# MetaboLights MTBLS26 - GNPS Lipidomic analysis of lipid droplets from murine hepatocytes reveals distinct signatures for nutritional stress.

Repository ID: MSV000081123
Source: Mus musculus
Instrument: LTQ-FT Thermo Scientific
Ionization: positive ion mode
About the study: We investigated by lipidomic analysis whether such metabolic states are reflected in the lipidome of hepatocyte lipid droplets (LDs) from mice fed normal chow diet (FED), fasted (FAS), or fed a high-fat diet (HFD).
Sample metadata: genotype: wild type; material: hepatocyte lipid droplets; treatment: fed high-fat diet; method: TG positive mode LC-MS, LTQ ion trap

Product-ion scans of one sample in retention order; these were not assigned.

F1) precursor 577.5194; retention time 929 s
265.1574 100
313.1984 35
247.1897 31
239.0419 30
321.2298 17
264.2131 16
503.4643 16
149.0454 14
135.0235 13
163.0189 12
320.2329 11
165.0766 10
319.1841 9
314.1590 8
151.0003 8
137.0835 7
177.1480 6
263.2164 6

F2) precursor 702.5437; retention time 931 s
364.1793 100
390.2345 36
339.2215 21
684.4615 11
266.2446 6
313.2086 5
392.2104 4

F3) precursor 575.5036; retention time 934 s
319.1920 100
313.3499 69
263.1586 65
339.2210 52
265.1562 35
245.1617 35
237.1517 33
501.4484 31
239.0507 25
163.1026 25
149.0243 24
175.0293 22
134.9957 17
219.1351 16
311.2406 13
189.1009 13
161.0015 12
177.1136 12

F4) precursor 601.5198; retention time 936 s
439.3299 100
440.3779 94
319.1955 90
339.2322 74
263.1858 73
265.1716 72
527.4061 57
545.5284 48
327.1926 44
245.1781 38
247.1721 27
337.1902 25
313.3149 24
163.0294 23
149.0306 22
328.2832 22
161.0238 21
509.4250 21

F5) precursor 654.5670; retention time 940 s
492.3782 100
493.4943 87
636.6561 83
341.4152 77
342.3690 56
355.2061 53
637.6387 44
465.4755 40
327.3580 29
284.2199 28
635.7436 24
311.2567 23
371.2512 21
309.1263 19
255.2839 19
356.4183 16
186.0960 16
464.4522 15

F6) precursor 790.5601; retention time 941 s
747.4677 100
506.3913 85
441.1972 27
610.6191 19
262.3225 18
605.6038 18
731.4274 15
281.3520 14
628.5350 13
264.2217 6
443.4895 6
612.6869 5
508.3215 5
746.4988 5
352.4027 5
185.8563 5
408.3212 4
283.0452 4

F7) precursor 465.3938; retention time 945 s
265.1737 100
126.9626 34
247.1750 26
134.9791 20
120.9771 14
149.0308 13
108.9482 11
321.2164 10
391.3120 9
201.0705 7
163.0863 6
151.0145 5
122.9827 5
137.0145 5
153.0459 4
176.9864 4
165.0376 4
303.3277 3

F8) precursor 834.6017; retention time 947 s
774.4419 100
747.4533 99
775.4792 23
650.5724 11
524.3943 11
550.3658 10
506.1428 8
773.3254 7
651.6730 5
649.4907 4
568.3561 3
693.8455 3
787.3148 2
463.5273 2

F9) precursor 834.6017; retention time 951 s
747.4330 100
774.3838 94
775.3157 31
550.2576 15
650.4602 12
524.4081 10
506.2682 5
693.5197 5
649.4503 5
773.4495 5
651.5787 5
791.2593 4
653.7164 3
484.3658 2

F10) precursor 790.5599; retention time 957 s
506.3519 100
747.4428 50
441.2886 35
508.3512 28
443.4133 20
610.4311 16
731.5393 10
628.5009 9
605.2668 9
442.1361 8
773.0432 7
524.5062 6
519.5037 5
605.7739 5
484.3182 5
534.0507 5
297.3184 4
478.3636 3

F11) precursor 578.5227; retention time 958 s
265.1550 100
266.1528 36
239.0919 31
247.1312 27
313.2117 21
321.2055 16
248.1405 13
135.0499 13
314.1805 13
240.0777 13
149.0868 11
503.4254 9
151.0053 9
504.3941 8
165.1529 8
137.0193 7
163.0172 7
322.2611 6

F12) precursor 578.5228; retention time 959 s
265.1460 100
266.1817 41
239.0572 32
247.1643 29
313.1898 23
314.2816 16
321.2271 15
134.9984 13
149.0347 12
240.0671 11
504.5074 10
248.1462 10
150.9899 8
165.0193 8
322.3470 8
503.4528 7
137.0274 7
163.0430 7

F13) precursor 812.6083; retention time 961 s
183.9989 100
184.9608 25
207.9115 25
725.3347 24
605.5624 14
714.5709 10
627.5231 8
186.0643 7
631.5054 5
528.3729 4
632.6974 3
649.8000 3
526.4734 3
311.3528 2

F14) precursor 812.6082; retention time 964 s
183.9869 100
207.9816 25
184.9848 22
725.3640 22
605.6376 12
627.5079 10
631.4419 7
185.9483 7
714.6146 6
754.4399 4
632.5901 3
649.4440 3
527.2167 3
311.3799 3
525.2380 3
526.3757 2
524.4472 2
528.2607 2

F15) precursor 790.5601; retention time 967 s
506.3015 100
747.5104 75
441.3052 27
605.6453 25
508.3105 25
484.2158 22
443.3422 11
464.4404 8
774.0446 7
184.1405 6
648.5448 5
649.4200 4
262.2280 4
535.1285 3
309.0429 3

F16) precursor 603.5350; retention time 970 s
265.1863 100
264.2330 34
339.2377 25
247.1821 24
529.4615 16
321.1922 15
262.2078 11
149.0220 9
584.3990 8
585.4613 6
163.0308 6
165.1431 5
150.9995 4
263.1948 4
511.5098 4
319.1982 4
323.3591 3
341.3965 3

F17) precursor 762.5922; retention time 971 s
183.9671 100
184.9798 28
185.9954 11

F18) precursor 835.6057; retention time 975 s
748.5123 100
776.3185 55
775.3252 36
672.7084 14
747.5549 11
654.6124 9
673.6902 7
774.4747 7
817.5047 6
652.4062 6
651.5613 6
650.5915 5
550.3738 4
484.4890 4
655.7913 4
656.8213 4
551.2567 3
816.7427 3

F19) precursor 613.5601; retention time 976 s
578.5070 100
264.3329 97
596.2632 93
313.2495 88
314.2668 82
340.2981 80
339.3355 48
595.4586 39
265.3232 32
596.8071 27
358.0663 17
357.0807 14
307.3053 12
327.2974 7
355.9991 5
271.0521 4
415.1916 4
577.5632 4

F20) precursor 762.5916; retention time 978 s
183.9756 100
184.9876 28
186.0554 10

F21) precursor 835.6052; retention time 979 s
748.4696 100
776.4766 62
775.4354 32
484.4590 10
816.8287 9
747.9006 8
650.4471 7
672.8472 5
774.4969 5
818.5507 4
651.5867 4
525.3130 4
654.6824 4
674.5465 3
524.3702 3
656.5000 3
507.6772 2
652.3655 2

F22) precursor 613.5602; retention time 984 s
264.2256 100
313.2613 55
596.4277 54
314.3158 53
578.5512 52
265.1836 44
340.2946 43
357.8948 30
595.6867 30
339.2685 19
356.0851 14
356.9956 11
355.1119 9
307.3717 8
327.2140 8
594.9995 5
279.0996 5
284.1688 5

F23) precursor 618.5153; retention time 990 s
361.1931 100
339.2357 32
313.2907 26
335.2163 26
362.2078 22
305.1280 16
264.2722 13
340.3098 8
265.3200 7
599.5090 6
306.2644 6
314.3685 5
279.2763 5
336.2513 4
600.5117 4
283.2240 3
282.2734 2
251.2847 2

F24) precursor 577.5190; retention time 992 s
265.1952 100
313.2141 32
239.0722 29
247.1507 28
321.2064 14
503.4371 14
134.9893 14
149.0637 11
264.2174 10
163.1487 7
137.0040 6
165.0408 6
150.9838 6
221.1243 5
292.2396 3
558.4141 3
153.0596 3
297.3140 3

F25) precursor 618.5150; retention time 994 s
361.2060 100
339.3451 36
335.1931 34
313.2012 28
362.3121 19
305.1163 15
264.3186 13
600.4406 8
340.4175 7
336.2445 6
314.1658 6
265.2466 6
599.3875 6
306.1440 4
279.2384 4
309.3696 3
282.8756 2

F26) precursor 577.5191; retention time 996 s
265.1716 100
313.1989 36
239.0419 30
247.2007 28
503.4117 12
321.2618 12
134.9841 11
149.0078 11
150.9903 7
264.2573 7
137.0450 7
165.0340 7
558.4116 6
162.9914 5
221.0718 5
191.0670 4
153.0022 4
303.3665 3

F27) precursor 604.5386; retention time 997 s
265.1792 100
247.1961 26
339.2275 24
264.2823 21
266.1961 19
321.2261 16
529.4456 15
149.0347 10
586.5475 7
340.2654 7
163.0008 7
248.1988 7
530.5486 6
151.0211 5
165.0320 5
322.2271 4
263.2128 4
319.1613 4

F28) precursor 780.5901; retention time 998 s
392.2012 100
264.2446 41
737.3860 32
721.2659 18
700.0986 15
618.5098 12
600.2819 9
414.5071 8
762.7812 8
389.0446 6

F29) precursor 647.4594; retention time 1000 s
441.2174 100
591.3489 54
385.1449 24
628.5200 18
347.1087 15
629.4759 9
329.1270 8
291.0732 6
535.2874 5
423.1384 3
235.1240 3
479.1905 3
311.2014 2
616.4370 2
189.0616 2
283.2035 2
264.2551 2

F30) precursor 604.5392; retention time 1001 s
265.1870 100
247.1703 27
339.2400 25
266.1630 24
264.2394 24
321.2429 16
529.4435 14
340.2644 10
586.4367 9
149.0292 9
530.4727 8
163.1190 7
248.2572 6
165.0706 4
263.2627 4
322.2254 3
151.0097 3
153.0127 3

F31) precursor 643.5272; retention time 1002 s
361.2089 100
624.7031 46
339.2318 39
305.2781 25
625.6782 12
359.2101 9
283.2771 5
264.2896 4
311.3594 3
254.1737 3
309.1372 3
337.1623 3
626.6045 3
597.4410 2

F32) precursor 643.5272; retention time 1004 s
361.2149 100
624.6081 53
339.2407 46
305.1900 22
625.5379 16
359.2126 7
363.3716 4
264.1372 4
579.6993 3
309.3448 3
303.2842 2
283.2855 2
341.4205 2
481.5001 2

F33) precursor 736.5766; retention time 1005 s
183.9676 100
184.9942 33
185.9841 14

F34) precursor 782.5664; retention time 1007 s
723.3505 100
599.5372 17
602.5593 16
620.3636 9
264.2997 2
604.6284 2

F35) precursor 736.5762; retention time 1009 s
183.9693 100
184.9932 29
186.0706 12

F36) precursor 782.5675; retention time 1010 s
723.3566 100
599.4138 14
602.3965 14
620.4565 7
264.3003 2

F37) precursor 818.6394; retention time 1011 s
478.3191 100
772.4186 72
562.4083 61
371.3736 53
494.1390 22
551.6352 17
633.5892 13
267.1295 12
759.5008 12
464.4081 10
428.4546 5
589.6364 5
504.0909 5
484.2727 5
787.5455 5
639.7273 4
550.2728 4

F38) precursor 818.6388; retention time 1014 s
772.6126 100
562.3611 54
478.4995 46
309.3080 41
477.9987 26
371.3633 19
612.7206 13
638.3689 12
504.4449 11
283.3138 11
633.4154 10
759.6876 10
736.9547 8
733.0488 7
502.2727 4
758.8182 3
800.4546 3
475.0909 3

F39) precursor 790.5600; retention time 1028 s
605.4682 100
646.5782 25
506.4871 16
732.3178 15
645.3622 13
747.5905 9
462.4108 7
463.0899 7
772.6232 6
491.3146 6
185.0464 6
312.2301 5
485.2805 5
731.3113 5
601.6859 5
337.3206 4
184.0524 3
283.3179 3

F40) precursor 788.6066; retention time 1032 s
184.0010 100
184.9628 28
186.0830 12
730.4155 5
644.4292 2

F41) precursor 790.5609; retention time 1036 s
605.6020 100
533.3666 39
646.5083 28
183.9763 27
534.3924 26
747.6063 26
645.5054 20
649.4735 20
461.2818 13
509.2756 9
185.0690 9
439.3730 7
284.2629 6
352.3234 5
462.3140 5
692.5793 5
503.4977 4
487.4142 4

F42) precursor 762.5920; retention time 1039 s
183.9692 100
184.9575 29
185.9641 11

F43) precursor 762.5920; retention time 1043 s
183.9789 100
184.9650 31
186.0690 12

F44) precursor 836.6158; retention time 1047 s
484.3278 100
674.7067 87
776.4824 81
749.5710 72
651.5144 69
818.5698 62
777.4224 60
656.6625 52
673.7883 27
512.3736 24
675.6312 21
485.3711 19
819.5148 19
283.0810 14
494.3164 12
790.6360 12
513.4762 9
655.6169 9

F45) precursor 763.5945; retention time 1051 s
183.9729 100
185.0574 34
186.0213 32
283.3279 14
619.5551 12
311.3415 9
509.3811 6
312.3859 6
284.3237 4
597.3623 3
745.6355 2
507.4095 2

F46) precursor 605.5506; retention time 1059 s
264.2148 100
265.1967 47
586.3803 32
587.3942 18
247.1709 11
341.3810 9
282.2772 8
574.4225 6
340.3014 6
531.5111 5
267.2387 4
321.2514 4
293.2845 4
149.1206 3
252.2747 3
151.1151 2
575.4525 2
165.0976 2

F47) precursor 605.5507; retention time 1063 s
264.2321 100
265.2293 47
586.4245 31
587.4062 20
341.2772 8
247.1667 8
340.3552 6
282.2775 6
267.1270 5
574.3904 5
531.5285 4
321.2802 4
293.2151 4
575.4902 3
149.0618 2

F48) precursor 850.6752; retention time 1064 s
850.6663 100
782.4329 31
484.3078 30
688.5834 13
670.7087 8
832.7368 7
512.3992 6
689.6761 6
283.3233 5
485.3528 4
566.2496 3
311.3240 3
833.7385 2
494.3783 2
671.7437 2
451.2787 2
568.4396 1
513.8797 1

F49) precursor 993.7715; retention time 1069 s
674.4213 100
648.4167 33
976.6562 31
390.2218 25
364.2578 12
267.2276 10
293.2103 5
925.3696 4
311.1554 4
673.7577 3
285.2121 3
265.2685 3
958.7530 3
676.6127 3
975.9197 2

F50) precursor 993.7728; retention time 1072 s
674.5384 100
648.4651 33
976.6052 28
390.2730 20
364.1876 10
267.2667 7
673.8833 4
311.2455 4
293.1997 3
285.2930 3
392.3658 2

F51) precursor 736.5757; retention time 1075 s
183.9850 100
184.9702 25
186.0514 15
498.3815 3

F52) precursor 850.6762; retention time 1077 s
850.6730 100
484.3616 32
782.4131 18
688.5815 15
670.6745 11
832.5364 9
485.3931 5
689.7284 5
512.3774 4
833.6115 3
566.1896 3
671.6219 1
451.5195 1
790.6031 1
311.3818 1
494.3400 1

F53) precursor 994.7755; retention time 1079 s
675.4473 100
977.5877 56
674.4869 56
649.5036 32
648.4745 20
390.3070 17
926.3674 12
364.3091 9
391.3741 6
365.2897 5
267.3066 4
293.2105 4
286.3014 3
268.2434 3
270.2607 3
976.6155 2

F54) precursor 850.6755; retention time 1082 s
484.2888 100
688.5276 54
782.4953 40
670.5655 31
832.7863 24
485.4116 15
689.6038 15
512.3859 13
566.2224 9
671.4227 6
763.2077 6
494.4870 6
833.8072 6
283.2777 5
513.4940 4
791.5012 3

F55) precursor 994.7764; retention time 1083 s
675.4259 100
674.4904 93
977.5678 78
649.4937 28
648.3882 24
390.2573 19
391.3366 14
364.3526 11
267.2152 9
976.6164 8
926.4994 8
959.6863 7
365.3521 7
268.1620 5
677.5355 5
269.1914 4
646.6306 3
673.5460 3

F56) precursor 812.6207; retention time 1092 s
183.9720 100
631.5468 57
632.5083 26
649.4226 24
650.4329 15
630.4083 15
714.5820 8
725.4080 7
264.2207 7
633.5993 7
465.2947 7
207.9891 6
648.5588 6
794.6865 5
528.3953 5
634.4269 4
753.5347 3
185.1530 3

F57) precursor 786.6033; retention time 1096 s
183.9774 100
440.3119 24
439.2850 21
768.5779 9
769.6132 7
625.4431 6
624.3953 6
465.4090 5
311.2276 5
312.2536 4
464.3806 4
512.2974 4
293.2544 4
441.3991 3
463.2980 3
313.2209 2

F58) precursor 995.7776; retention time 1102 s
676.4299 100
675.4890 99
978.5571 65
649.5175 37
674.5601 27
650.4322 25
391.3791 21
390.4095 15
365.3858 13
648.3746 10
364.3161 9
267.2513 7
285.3020 6
392.4100 5
268.2294 3
265.2450 3
269.1101 3
869.1292 3

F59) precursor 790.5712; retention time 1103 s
646.4099 100
533.2975 82
534.3906 74
645.3560 72
351.1979 36
461.3377 32
183.9569 31
462.3399 20
485.3820 18
509.3224 17
510.3006 15
352.2741 14
605.6089 13
439.3127 13
624.4316 10
486.4301 9
623.3917 6
185.1432 6

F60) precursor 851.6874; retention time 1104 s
484.3950 100
485.3495 42
688.5937 39
783.6293 31
566.4075 24
832.7041 24
690.8026 22
689.7057 21
833.9542 18
595.4366 15
672.9140 13
367.1885 11
512.4586 8
567.3189 8
547.1480 6
613.6862 5
790.6871 5
486.4072 4

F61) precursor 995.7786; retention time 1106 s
675.4409 100
676.4080 97
978.6401 79
649.4100 32
674.4775 32
650.4025 31
391.2969 17
365.2797 16
390.3057 14
648.4056 12
364.2540 10
267.2661 9
960.6710 6
927.5270 6
293.2203 6
268.2144 6
311.3525 5
392.1322 5

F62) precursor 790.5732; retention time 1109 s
645.4295 100
533.3494 100
646.5195 88
534.3109 68
461.2615 49
351.2671 43
183.9957 35
462.3728 22
439.3628 15
485.3869 14
509.2536 13
623.5020 13
352.2531 13
624.5261 11
440.4257 10
605.5563 10
511.3968 9
510.2525 7

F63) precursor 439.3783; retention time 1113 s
126.9380 100
239.0048 92
108.9471 55
122.9632 35
137.1091 15
151.0878 13
221.0936 12
165.1203 10
124.9308 10
111.0834 9
295.2469 6
383.1790 5
139.0522 4
201.1445 2
257.3065 2
392.8039 2
370.9189 2

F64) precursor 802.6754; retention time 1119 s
759.5256 100
492.3854 12
427.4131 8
760.4882 6
464.1818 2
684.3636 2

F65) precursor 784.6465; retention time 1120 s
439.3177 100
767.6086 22
311.2051 17
623.5041 15
511.2659 14
293.1814 13
725.3909 6
313.2603 4
201.1911 4
283.1219 4
463.4654 3
227.2155 2
269.2398 2
390.3685 2

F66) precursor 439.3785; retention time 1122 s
126.9467 100
239.0761 66
108.9786 45
123.0120 26
137.1108 14
150.9914 11
221.0566 9
125.0322 7
165.1342 6
110.9918 6
139.0367 4
421.1485 3
238.1736 3
295.2267 2

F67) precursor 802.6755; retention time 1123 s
759.4434 100
760.6304 31
760.0466 12
574.3247 9
520.4041 7
184.0438 7
337.4015 7
224.1818 4
470.2727 3
449.1818 3

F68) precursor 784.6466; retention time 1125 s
439.3010 100
767.5532 26
311.1775 21
623.3828 19
511.4382 14
293.1435 12
725.4466 4
390.3437 3
313.2660 2
283.2513 2

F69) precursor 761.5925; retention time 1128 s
183.9274 100
744.4786 46
440.2932 35
439.4137 25
600.5414 17
287.1810 13
185.0949 13
269.2032 11
288.1910 11
487.4178 9
488.4400 7
599.4860 6
270.1622 4
464.5394 3
504.7730 3
200.1714 2
203.0472 2

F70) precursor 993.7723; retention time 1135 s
674.4372 100
648.4042 31
976.6130 29
390.2415 17
364.2557 11
267.1682 8
673.5065 4
293.1307 4
285.2468 3
676.3794 3
265.1816 2
311.1595 2
647.4927 2

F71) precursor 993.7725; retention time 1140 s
674.4208 100
976.6226 33
648.4322 32
390.2851 17
364.2154 11
267.1708 7
673.4341 5
311.2264 3
676.3779 2
285.1555 2

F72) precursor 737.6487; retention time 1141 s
576.5082 100
464.3778 62
440.3690 40
463.3530 30
466.4055 19
439.3318 18
575.4380 17
720.0760 15
465.3948 12
720.7163 8
438.4495 6
287.9558 2
184.1358 2

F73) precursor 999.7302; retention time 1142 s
696.4752 100
697.4440 49
670.4175 35
671.4318 18
674.5077 3

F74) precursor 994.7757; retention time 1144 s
674.4363 100
675.4525 49
648.4372 32
977.6688 25
976.6094 24
390.2720 23
364.2128 13
649.4767 12
267.2026 7
285.2357 5
293.2238 4
391.2315 4
311.2139 4
283.1351 3
365.2687 3
676.5516 3
269.1584 2
366.3322 2
